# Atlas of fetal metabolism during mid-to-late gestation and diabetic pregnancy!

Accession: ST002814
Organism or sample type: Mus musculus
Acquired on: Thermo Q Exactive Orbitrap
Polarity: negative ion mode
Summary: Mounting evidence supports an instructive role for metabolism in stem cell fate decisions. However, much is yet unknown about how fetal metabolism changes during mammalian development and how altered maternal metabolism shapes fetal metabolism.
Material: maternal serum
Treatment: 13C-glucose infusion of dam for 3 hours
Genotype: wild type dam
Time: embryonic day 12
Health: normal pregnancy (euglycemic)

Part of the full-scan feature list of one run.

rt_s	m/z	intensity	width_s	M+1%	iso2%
956	316.8918	3.1e4	42	-	-
956	200.9404	2.3e4	310	-	-
956	542.7884	1.9e4	35	-	-
956	156.9504	1.8e4	126	-	-
956	386.8452	1.8e4	59	-	-
956	386.8606	1.7e4	28	-	-
956	389.8483	1.4e4	31	-	-
959	204.9118	2.2e5	101	-	-
959	342.8713	3.4e4	38	-	-
959	276.9002	3.3e4	77	-	-
959	260.9221	2.3e4	49	-	-
959	220.8858	1.5e4	147	-	-
959	253.0794	1.4e4	172	-	-
959	326.8501	1.3e4	42	-	-
959	94.9821	1.3e4	17	-	-
959	393.9549	1.1e4	46	-	-
962	182.9373	7.4e4	18	-	-
962	234.9436	5.4e4	49	-	-
962	272.0176	3.5e4	200	-	-
962	72.9682	2.4e4	320	-	-
962	384.8412	1.5e4	25	-	-
962	373.8515	1.5e4	32	-	-
962	505.9880	1.3e4	25	-	-
962	346.8526	1.3e4	31	-	-
962	498.7960	1.3e4	39	-	-
962	260.8786	1.2e4	49	-	-
966	244.9046	1.8e5	42	-	-
966	224.9145	8.5e4	140	-	-
966	312.0099	7.4e4	112	-	-
966	264.9073	6.7e4	52	-	-
966	323.8728	3.8e4	31	32	-
966	426.8533	3.6e4	38	-	-
966	460.8406	3.5e4	42	-	-
966	288.8945	2.9e4	49	-	-
966	442.8297	2.7e4	35	-	-
966	343.8686	2.6e4	31	-	-
966	365.8635	2.3e4	24	-	-
966	437.8233	2.1e4	32	-	-
966	94.9545	2.0e4	112	-	-
966	290.8868	1.9e4	35	-	-
966	548.7933	1.8e4	24	-	-
966	359.8658	1.4e4	14	-	-
966	344.8649	1.4e4	25	-	-
966	146.9644	1.4e4	28	-	-
966	461.9632	1.1e4	18	-	-
970	310.8763	1.6e5	35	-	-
970	350.8685	1.3e5	31	-	-
970	182.9559	7.8e4	56	-	-
970	377.9812	5.5e4	38	-	-
970	388.8629	4.7e4	14	-	-
970	300.9153	4.6e4	31	-	-
970	448.8348	4.2e4	21	-	-
970	429.8358	4.2e4	17	-	-
970	482.8213	4.1e4	28	-	-
970	335.8808	3.7e4	14	-	-
970	160.9478	3.7e4	193	-	-
970	368.8659	3.5e4	14	-	-
970	396.8502	2.6e4	17	-	-
970	418.8461	2.5e4	21	-	-
970	417.9737	2.4e4	38	-	-
970	449.8324	2.1e4	17	-	-
970	486.8197	1.5e4	45	-	-
970	178.0706	1.4e4	35	-	-
970	304.8998	1.4e4	31	-	-
973	416.8401	1.2e5	21	-	-
973	370.8709	5.9e4	17	-	-
973	102.0544	5.6e4	394	-	-
973	456.8326	5.3e4	14	-	-
973	522.8031	4.6e4	14	-	-
973	421.8483	4.5e4	14	-	-
973	441.8443	4.2e4	10	-	-
973	436.8427	3.7e4	24	-	-
973	318.8866	3.5e4	14	-	-
973	434.8534	2.9e4	14	-	-
973	540.8176	2.8e4	14	-	-
973	500.8221	2.5e4	14	-	-
973	432.8563	2.4e4	17	-	-
973	483.9447	2.0e4	17	-	-
976	373.8831	8.1e4	13	-	-
976	408.8529	8.1e4	17	-	-
976	417.8598	6.7e4	13	-	-
976	355.8707	6.6e4	13	-	-
976	375.8673	6.2e4	20	-	-
976	384.8740	6.0e4	13	-	-
976	452.8502	5.6e4	17	-	-
976	640.7755	3.0e4	14	-	-
976	101.9792	2.9e4	34	-	-
976	566.8029	2.5e4	14	-	-
976	184.9515	2.4e4	186	-	-
976	210.0791	1.6e4	17	-	-
980	182.9546	8.8e4	247	-	-
980	505.8320	6.5e4	14	-	-
980	170.1170	6.0e4	394	-	-
980	538.8181	5.6e4	14	-	-
983	101.0115	2.1e5	14	-	-
983	244.9633	6.2e4	391	-	-
983	178.9738	5.3e4	14	-	-
983	746.7507	3.9e4	14	-	-
986	134.9838	1.5e5	56	-	-
986	182.9355	9.9e4	95	-	-
990	166.9771	1.7e5	22	-	-
990	96.9758	7.4e4	361	-	-
993	100.9708	2.1e5	38	-	-
993	122.9834	1.8e5	20	-	-
993	332.8995	1.8e5	35	-	-
993	143.0309	1.6e5	39	-	-
996	100.9723	4.4e5	19	-	-
996	228.8961	4.4e5	13	-	-
996	228.8893	4.0e5	10	-	-
996	100.9580	3.1e5	22	-	-
996	162.9816	2.9e5	29	-	-
996	140.9946	2.5e5	16	-	-
996	162.9512	2.3e5	28	-	-
996	188.9234	1.9e5	16	-	-
996	188.9740	1.8e5	29	-	-
996	163.9925	1.4e5	32	-	-
996	188.9168	1.3e5	28	-	-
996	184.9012	1.2e5	28	-	-
999	666.2768	4.7e5	19	52	-
999	400.9548	4.5e5	19	-	-
999	295.0359	4.5e5	22	-	-
999	383.8872	4.1e5	22	-	-
999	334.9623	4.0e5	28	-	-
999	228.9563	4.0e5	32	-	-
999	877.7027	3.9e5	22	-	-
999	166.9798	3.9e5	29	-	-
999	335.0564	3.4e5	16	-	-
999	164.9765	3.2e5	32	-	-
999	167.0126	3.0e5	19	-	-
999	180.9592	2.8e5	22	-	-
999	296.9177	2.6e5	22	-	-
999	206.9816	2.6e5	32	-	-
999	166.9485	2.6e5	32	-	-
999	188.9025	2.5e5	32	-	-
999	200.9558	2.4e5	45	-	-
999	495.8391	2.3e5	15	-	-
999	228.8838	2.2e5	28	-	-
999	183.0235	2.2e5	32	-	-
999	184.9934	2.0e5	28	-	-
999	100.9696	1.9e5	28	-	-
999	321.9133	1.9e5	22	-	-
999	131.9662	1.8e5	29	-	-
999	789.3999	1.8e5	32	-	-
999	290.9312	1.7e5	25	-	-
999	323.9035	1.7e5	16	-	-
999	228.9069	1.5e5	16	-	-
999	612.7667	1.5e5	28	-	-
999	144.9928	1.4e5	32	-	-
999	103.4107	1.4e5	13	-	-
999	91.6358	1.3e5	22	-	-
999	367.9583	1.3e5	15	-	-
999	480.8502	1.3e5	22	-	-
999	683.7703	1.3e5	25	-	-
999	199.9539	1.2e5	25	-	-
999	348.0559	1.2e5	13	-	-
999	648.1139	1.1e5	19	-	-
999	99.0047	1.1e5	28	-	-
999	306.9205	1.1e5	32	-	-
999	312.9719	9.5e4	13	-	-
999	366.8827	9.4e4	25	-	-
999	82.9716	9.0e4	32	-	-
999	158.9869	7.2e4	32	-	-
1002	696.7749	4.8e5	19	-	-
1002	205.9644	4.7e5	15	-	-
1002	760.7492	4.7e5	16	-	-
1002	643.7932	4.6e5	16	-	-
1002	758.7485	4.5e5	19	-	-
1002	270.9413	4.4e5	25	-	-
1002	844.7197	4.3e5	19	-	-
1002	122.9695	4.3e5	29	-	-
1002	560.3135	4.2e5	22	54	-
1002	749.7578	4.2e5	16	-	-
1002	462.8660	4.2e5	25	-	-
1002	897.7002	4.2e5	19	-	-
1002	204.9690	4.1e5	29	-	-
1002	707.7660	4.1e5	19	-	-
1002	228.9646	4.0e5	25	-	-
1002	580.3092	3.9e5	16	58	-
1002	401.0787	3.7e5	13	-	-
1002	537.8294	3.6e5	16	-	-
1002	310.9336	3.5e5	25	-	-
1002	250.9387	3.5e5	25	-	-
1002	182.9872	3.5e5	35	-	-
1002	568.8297	3.4e5	22	-	-
1002	719.2598	3.4e5	19	102	-
1002	91.6374	3.1e5	19	-	-
1002	489.8510	3.1e5	19	-	-
1002	970.6764	3.0e5	19	-	-
1002	683.4360	3.0e5	22	-	-
1002	81.9894	3.0e5	25	-	-
1002	123.9998	3.0e5	32	-	-
1002	674.7939	2.9e5	16	-	-
1002	362.8897	2.9e5	19	-	-
1002	271.9367	2.9e5	15	-	-
1002	188.9492	2.7e5	32	-	-
1002	813.7301	2.7e5	22	-	-
1002	754.0790	2.5e5	16	-	-
1002	163.0130	2.5e5	25	-	-
1002	139.9924	2.2e5	19	-	-
1002	420.8621	2.2e5	16	-	-
1002	162.9653	2.2e5	28	-	-
1002	767.4104	2.1e5	28	-	-
1002	732.0890	2.1e5	22	-	-
1002	372.8915	2.0e5	28	-	-
1002	864.7116	2.0e5	15	-	-
1002	633.2920	2.0e5	28	-	-
1002	122.9847	1.9e5	32	-	-
1002	454.3498	1.9e5	19	72	-
1002	109.9843	1.9e5	19	-	-
1002	73.7256	1.8e5	25	-	-
1002	866.7136	1.7e5	25	-	-
1002	950.6848	1.7e5	19	-	-
1002	716.7843	1.7e5	25	-	-
1002	228.9790	1.7e5	29	-	-
1002	482.8683	1.7e5	19	-	-
1002	772.2413	1.7e5	19	-	-
1002	100.2170	1.7e5	25	-	-
1002	792.2378	1.6e5	22	-	-
1002	438.8634	1.6e5	29	-	-
1002	402.8822	1.5e5	25	-	-
1002	886.7225	1.4e5	25	-	-
1002	84.9891	1.4e5	25	-	-
1002	241.9205	1.3e5	15	-	-
1002	727.7750	1.3e5	22	-	-
1002	898.2033	1.2e5	26	-	-
1002	399.8696	1.2e5	26	-	-
1002	248.9956	1.2e5	25	-	-
1002	555.8220	1.2e5	15	-	-
1002	873.3744	1.1e5	26	-	-
1002	182.9981	1.0e5	19	-	-
1002	478.8547	9.2e4	22	-	-
1005	400.8385	4.8e5	25	-	-
1005	294.8505	4.5e5	25	-	-
1005	294.8883	4.3e5	25	-	-
1005	256.9256	3.9e5	25	-	-
1005	400.7838	3.7e5	22	-	-
1005	190.9535	3.7e5	25	-	-
1005	334.8321	3.6e5	25	-	-
1005	334.8780	3.6e5	22	-	-
1005	431.8662	3.3e5	19	-	-
1005	166.9334	3.2e5	25	-	-
1005	376.9048	2.9e5	22	-	-
1005	983.6652	2.9e5	15	-	-
1005	270.9777	2.7e5	22	-	-
1005	686.2742	2.5e5	15	73	-
1005	621.8119	2.5e5	19	-	-
1005	202.9511	2.4e5	25	-	-
1005	416.8974	2.4e5	22	-	-
1005	140.9952	2.2e5	16	-	-
1005	739.2550	2.2e5	19	83	-
1005	206.9178	2.1e5	25	-	-
1005	184.9950	2.0e5	16	-	-
1005	334.9214	2.0e5	22	-	-
1005	266.9281	2.0e5	42	-	-
1005	206.9383	2.0e5	19	-	-
1005	140.9590	2.0e5	25	-	-
1005	261.9166	2.0e5	25	-	-
1005	655.2862	2.0e5	25	-	-
1005	465.8534	2.0e5	19	-	-
1005	184.9407	1.9e5	22	-	-
1005	165.0129	1.8e5	22	-	-
1005	315.4004	1.7e5	25	-	-
1005	99.0411	1.7e5	35	-	-
1005	143.9898	1.6e5	25	-	-
1005	334.8680	1.5e5	15	-	-
1005	347.9562	1.4e5	15	-	-
1005	855.7205	1.4e5	28	-	-
1005	663.8033	1.4e5	19	-	-
1005	468.8530	1.3e5	19	-	-
1005	838.0542	1.3e5	32	-	-
1005	83.7239	1.3e5	25	-	-
1005	168.9715	1.3e5	32	-	-
1005	312.7652	1.2e5	28	-	-
1005	860.0423	1.2e5	32	-	-
1005	100.9910	1.1e5	39	-	-
1005	333.8972	1.1e5	32	-	-
1005	180.9246	1.0e5	25	-	-
1005	125.9793	8.8e4	19	-	-
1005	294.9733	7.5e4	22	-	-
1005	149.9769	7.5e4	19	-	-
1009	162.9369	2.5e5	25	-	-
1009	162.9028	2.4e5	25	-	-
1009	206.8684	2.4e5	19	-	-
1009	134.9715	2.3e5	29	-	-
1009	184.8988	2.0e5	35	-	-
1009	205.0053	1.9e5	25	-	-
1009	150.9608	1.9e5	29	-	-
1009	144.9273	1.1e5	39	-	-
1009	184.9330	6.8e4	52	-	-
1012	100.9876	3.4e5	19	-	-
1012	101.0117	3.3e5	10	-	-
1012	122.9476	2.8e5	32	-	-
1012	166.8990	2.5e5	39	-	-
1012	140.9316	2.3e5	22	-	-
1012	100.9889	1.4e5	29	-	-
1012	167.0146	1.3e5	10	-	-
1012	141.0222	1.2e5	10	-	-
1012	182.8968	1.0e5	115	-	-
1015	500.8219	4.2e5	13	-	-
1015	562.7956	4.0e5	16	-	-
1015	100.9722	3.8e5	20	-	-
1015	840.6951	3.0e5	16	-	-
1015	122.9582	2.3e5	35	-	-
1015	734.7316	2.1e5	13	-	-
1015	567.7981	1.6e5	13	-	-
1015	100.9782	1.5e5	35	-	-
1018	222.9224	3.2e5	17	-	-
1018	372.8761	2.9e5	13	-	-
1018	212.9565	2.7e5	17	-	-
1018	394.8579	2.5e5	16	-	-
1018	328.8864	2.4e5	13	-	-
1018	187.9328	2.4e5	14	-	-
1018	266.9125	1.5e5	14	-	-
1018	293.8973	1.5e5	13	-	-
1018	318.9210	1.0e5	13	-	-
1018	182.9538	7.6e4	17	-	-
1018	160.9631	6.3e4	14	-	-
1022	94.9913	3.4e5	17	-	-
1022	146.9847	3.1e5	20	-	-
1022	178.9325	3.0e5	17	-	-
1022	424.8269	2.0e5	10	-	-
1022	472.8059	2.0e5	14	-	-
1022	161.9558	2.0e5	17	-	-
1022	538.7772	1.8e5	14	-	-
1022	328.8477	1.5e5	14	-	-
1022	578.7697	1.2e5	14	-	-
1022	410.8317	1.2e5	10	-	-
1022	388.8503	1.1e5	14	-	-
1022	516.7953	1.1e5	14	-	-
1022	434.8116	8.8e4	10	-	-
1022	660.7150	8.7e4	10	-	-
1022	368.8397	8.3e4	17	-	-
1022	116.9704	6.7e4	10	-	-
1022	116.9529	6.0e4	14	-	-
1022	344.8607	4.6e4	14	-	-
1022	180.9506	3.2e4	14	-	-
1025	304.8682	4.2e5	14	-	-
1025	448.7877	3.4e5	28	-	-
1025	282.8864	2.0e5	17	-	-
1025	262.8767	2.0e5	17	-	-
1025	106.9922	1.6e5	24	-	-
1025	244.9302	1.2e5	14	-	-
1025	554.7510	1.2e5	14	-	-
1025	202.9385	1.1e5	14	-	-
1025	488.7801	1.0e5	28	-	-
1025	532.7696	9.7e4	14	-	-
1025	125.0027	9.5e4	35	-	-
1025	440.8006	9.1e4	10	-	-
1025	182.9542	8.7e4	68	-	-
1025	450.7856	7.3e4	28	-	-
1025	306.8661	6.7e4	10	-	-
1025	238.8964	6.6e4	14	-	-
1025	138.9576	6.5e4	17	-	-
1025	158.9486	6.2e4	17	-	-
1025	384.8141	6.2e4	25	-	-
1025	138.9840	5.8e4	14	-	-
1025	216.9296	5.7e4	21	-	-
1025	676.6892	5.3e4	14	-	-
1025	610.7170	3.5e4	18	-	-
1025	160.8931	3.0e4	25	-	-
1025	654.7072	3.0e4	25	-	-
1025	203.9069	2.9e4	14	-	-
1025	488.8058	2.7e4	18	-	-
1025	156.9067	2.3e4	71	-	-
1029	276.8524	4.5e5	21	-	-
1029	342.8238	4.3e5	25	-	-
1029	320.8420	3.3e5	21	-	-
1029	260.9045	2.4e5	18	-	-
1029	74.9663	2.4e5	24	-	-
1029	382.8163	2.4e5	28	-	-
1029	464.7613	2.2e5	25	-	-
1029	156.9119	1.7e5	18	-	-
1029	116.9918	1.4e5	14	-	-
1029	116.9714	1.4e5	21	-	-
1029	404.8240	1.0e5	18	-	-
1029	116.9535	9.8e4	14	-	-
1029	426.8057	9.7e4	25	-	-
1029	548.7434	9.5e4	25	-	-
1029	183.0293	8.9e4	28	-	-
1029	570.7253	8.7e4	25	-	-
1029	278.8505	8.6e4	21	-	-
1029	344.8216	8.1e4	25	-	-
1029	322.8398	6.4e4	18	-	-
1029	141.9719	6.3e4	21	-	-
1029	115.9739	6.0e4	18	-	-
1029	97.9822	5.8e4	21	-	-
1029	504.7539	5.5e4	21	-	-
1029	72.9847	4.4e4	14	-	-
1029	161.0020	4.4e4	18	-	-
1029	177.9297	4.2e4	14	-	-
1029	504.7802	4.1e4	18	-	-
1029	72.9749	4.1e4	21	-	-
1029	670.6810	4.0e4	18	-	-
1029	382.8420	3.8e4	18	-	-
1029	456.7745	3.7e4	18	-	-
1029	159.0048	3.4e4	18	-	-
1029	284.8844	3.3e4	14	-	-
1029	116.9635	3.3e4	18	-	-
1029	814.6005	3.0e4	18	-	-
1029	550.7414	2.9e4	21	-	-
